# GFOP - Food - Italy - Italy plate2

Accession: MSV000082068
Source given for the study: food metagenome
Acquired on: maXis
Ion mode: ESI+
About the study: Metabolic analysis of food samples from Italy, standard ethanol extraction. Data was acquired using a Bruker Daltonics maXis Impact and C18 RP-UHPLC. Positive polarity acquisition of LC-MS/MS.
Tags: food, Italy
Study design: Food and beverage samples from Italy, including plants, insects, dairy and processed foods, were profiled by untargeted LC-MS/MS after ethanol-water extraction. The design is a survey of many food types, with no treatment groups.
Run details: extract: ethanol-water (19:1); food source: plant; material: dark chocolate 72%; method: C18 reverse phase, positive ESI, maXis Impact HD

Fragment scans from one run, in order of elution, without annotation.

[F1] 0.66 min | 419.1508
120.0799:3 138.0644:2 181.0744:6 237.0308:2 237.1198:3 242.1925:2 273.0503:5 287.1083:3 385.0949:2 403.1056:12 404.1049:2 417.0534:2 419.1525:100

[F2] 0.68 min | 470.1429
138.0666:9 139.0356:3 181.0713:100 182.0736:9 218.0547:2 219.0209:3 225.0349:2 237.0284:10 255.0382:10 256.0435:2 273.0504:28 274.0533:3 288.0848:1 316.1172:1 374.0927:2 399.0822:14 400.0846:2 403.0988:3 405.1015:3 417.0941:49 418.0968:8 419.0943:1 421.1171:2 423.0723:2 423.1080:2 424.0721:1 435.1063:5 436.1074:1

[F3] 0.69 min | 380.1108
110.0701:1 132.1022:1 138.0651:8 163.0565:1 181.0717:61 182.0755:5 201.1233:2 203.0537:100 203.1368:3 204.0561:4 218.0565:2 219.0189:3 221.0642:20 237.0294:10 252.0740:2 255.0392:13 256.0424:1 273.0504:28 274.0536:4 275.0501:1 291.0634:1

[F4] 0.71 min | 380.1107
110.0695:3 137.0811:2 138.0656:9 181.0718:78 182.0733:6 203.0537:100 204.0561:6 219.0152:5 221.0631:25 237.0297:12 255.0364:17 273.0492:40 291.0563:2 374.0900:3

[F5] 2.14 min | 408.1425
122.0405:3 144.0364:6 149.0802:3 153.0424:5 166.0439:9 175.0512:5 194.0781:7 195.0863:13 204.0620:8 217.0692:100 218.0684:5 223.0674:6 232.0721:44 233.0736:3 234.0693:3 235.0782:21 241.0765:43 251.0478:3 273.0481:4 287.0670:5 320.1058:17

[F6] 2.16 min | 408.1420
135.0293:3 144.0362:7 149.0834:4 153.0415:6 157.0388:3 166.0453:8 175.0494:5 194.0761:6 195.0866:10 196.0499:3 204.0612:16 210.0763:5 214.0602:3 217.0701:100 218.0729:2 223.0661:5 225.0649:3 232.0721:57 235.0808:25 241.0775:53 242.0862:2 269.0575:7 273.0521:5 287.0677:9 320.1060:23

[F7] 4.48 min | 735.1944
313.0707:100 314.0736:24 445.1092:19 446.1157:7 644.0153:4

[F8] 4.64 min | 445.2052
301.1573:3 347.0966:3 383.2043:13 384.2065:4 385.1848:10 427.1871:3 445.2048:100

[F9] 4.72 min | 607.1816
123.0447:23 139.0378:11 147.0449:6 153.0556:8 165.0541:69 166.0559:5 195.0669:4 205.0839:4 207.0646:19 208.0704:4 249.0716:8 250.0793:4 291.0852:5 299.0912:7 317.1012:100 318.1064:18

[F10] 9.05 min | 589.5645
587.5488:100 589.5595:10

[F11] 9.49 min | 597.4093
429.1629:3 597.4133:100

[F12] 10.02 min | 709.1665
184.0721:22 185.0770:9 186.0767:5 707.1688:100 709.1693:48

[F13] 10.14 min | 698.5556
94.0652:2 121.1037:2 184.0729:37 190.9027:1 245.2259:2 250.2522:7 251.2579:2 262.2528:100 263.2562:22 264.2613:2 280.2636:18 281.2644:3 337.2805:2 488.4798:2 489.4851:1 500.4835:5 502.4981:2 518.4958:17 519.4968:8 520.4968:2 575.5092:1 577.5233:2 597.4837:2 599.5016:8 600.5054:3 601.5177:5 680.5419:7 681.5467:5

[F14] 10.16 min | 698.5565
184.0721:76 245.2271:5 250.2569:6 256.2637:5 262.2521:100 263.2544:23 280.2632:16 281.2671:4 337.2734:10 339.2925:4 500.4828:9 501.4948:5 502.4998:6 518.4912:16 519.4963:10 597.4826:7 599.5016:31 600.5089:9 601.5134:10 602.5153:6 603.5262:4 680.5377:8

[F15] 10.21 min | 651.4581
317.2090:13 373.2410:7 648.4861:5 649.4968:10 651.4579:100

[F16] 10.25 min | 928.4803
104.1068:8 184.0726:7 289.9825:10 303.9870:6 305.9806:100 306.9823:31 307.9868:10 326.0605:10 405.9048:5 451.3256:5 602.2529:10 627.5353:10 826.5372:6 928.4791:86

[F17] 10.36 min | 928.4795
184.0790:6 289.9872:6 305.9790:100 306.9773:12 307.9792:6 602.2531:10 603.2537:5 928.4774:67

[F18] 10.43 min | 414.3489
95.0851:2 105.0705:2 122.0706:3 123.0804:2 133.1004:1 137.0567:1 138.0659:2 150.0675:10 151.0753:100 152.0795:15 163.1134:2 164.0824:3 165.0916:6 177.0911:4 189.0897:1 191.1074:18 192.1077:2 205.1215:5 414.3513:19

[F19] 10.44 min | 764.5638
184.0723:2 457.2322:1 482.3107:1 625.5284:1 764.5647:100

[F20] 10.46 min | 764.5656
184.0731:4 457.2312:2 461.2628:1 584.4896:1 623.4960:1 625.5111:1 764.5645:100

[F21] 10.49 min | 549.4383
549.4373:100

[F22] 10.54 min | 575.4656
282.2788:6 319.2224:19 320.2272:4 573.4980:5 575.4638:100

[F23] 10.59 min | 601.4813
319.2259:11 320.2287:2 321.2402:2 557.5004:2 601.4814:100

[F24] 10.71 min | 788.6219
184.0700:20 185.0777:5 190.9004:5 195.0047:5 245.2259:5 262.2553:26 263.2417:8 280.2638:50 281.2654:5 298.2716:22 316.2870:6 328.3231:11 370.3318:5 572.5437:5 590.5516:24 591.5522:8 608.5585:100 609.5638:47 610.5649:11 626.5740:51 627.5697:16 628.5750:8 651.5314:19 652.5414:5

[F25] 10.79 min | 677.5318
313.2712:4 331.2644:5 337.2367:5 337.2765:4 393.2602:5 395.2765:6 577.5117:8 674.5331:8 675.5184:13 677.5335:100

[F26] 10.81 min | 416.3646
95.0861:2 122.0727:2 123.0805:4 135.0803:2 149.0952:2 150.0674:14 151.0750:100 152.0793:13 153.0814:1 163.1119:1 164.0827:2 165.0916:2 173.0970:1 177.0909:11 178.0954:1 191.1069:19 192.1110:2 205.1225:4 416.3659:17

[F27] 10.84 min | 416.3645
107.0492:1 122.0724:3 123.0805:3 135.0810:2 138.0655:1 149.0960:2 150.0670:16 151.0750:100 152.0800:15 163.0744:2 164.0835:3 177.0909:7 178.0955:1 191.1064:17 192.1090:3 205.1228:3 373.3123:1 416.3652:19

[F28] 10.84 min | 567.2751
172.0500:6 190.0563:4 281.2933:4 282.2785:22 283.2869:5 299.3038:7 309.3214:4 310.3114:20 311.3135:6 327.3372:7 438.3461:100 439.3517:28 440.3538:8 564.6150:7

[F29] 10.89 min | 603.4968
306.2787:1 321.2400:14 322.2443:2 601.5330:6 603.4963:100

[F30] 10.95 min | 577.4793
310.3220:2 321.2403:16 322.2465:3 575.4146:3 577.4805:100

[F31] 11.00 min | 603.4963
321.2403:10 322.2461:4 323.2499:2 601.5291:10 603.4962:100

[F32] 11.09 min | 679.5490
337.2766:2 339.2511:7 395.2775:2 676.5573:10 677.5587:5 679.5482:100

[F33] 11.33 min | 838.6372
838.5048:1 838.6373:100

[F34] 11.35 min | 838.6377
838.6382:100

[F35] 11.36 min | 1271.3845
265.2592:2 307.2633:9 308.2695:2 309.2783:42 310.2817:10 311.2888:2 353.3043:1 525.3765:1 657.4557:1 701.4833:1 745.5015:1 1188.3416:1 1268.4108:5 1268.9178:4 1269.3730:3 1269.4287:3 1271.3859:100

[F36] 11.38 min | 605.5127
321.2408:20 585.5381:3 602.5321:7 603.4077:5 603.4454:5 603.5009:10 605.5106:100

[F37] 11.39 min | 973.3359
309.2788:27 310.2788:6 970.6678:6 970.9938:7 971.3408:4 971.6700:5 973.3309:100

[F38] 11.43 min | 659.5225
657.5083:4 659.5224:100

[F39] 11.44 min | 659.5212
657.5060:4 659.5244:100

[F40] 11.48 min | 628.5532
101.0710:39 313.2714:55 329.2397:37 343.2210:100
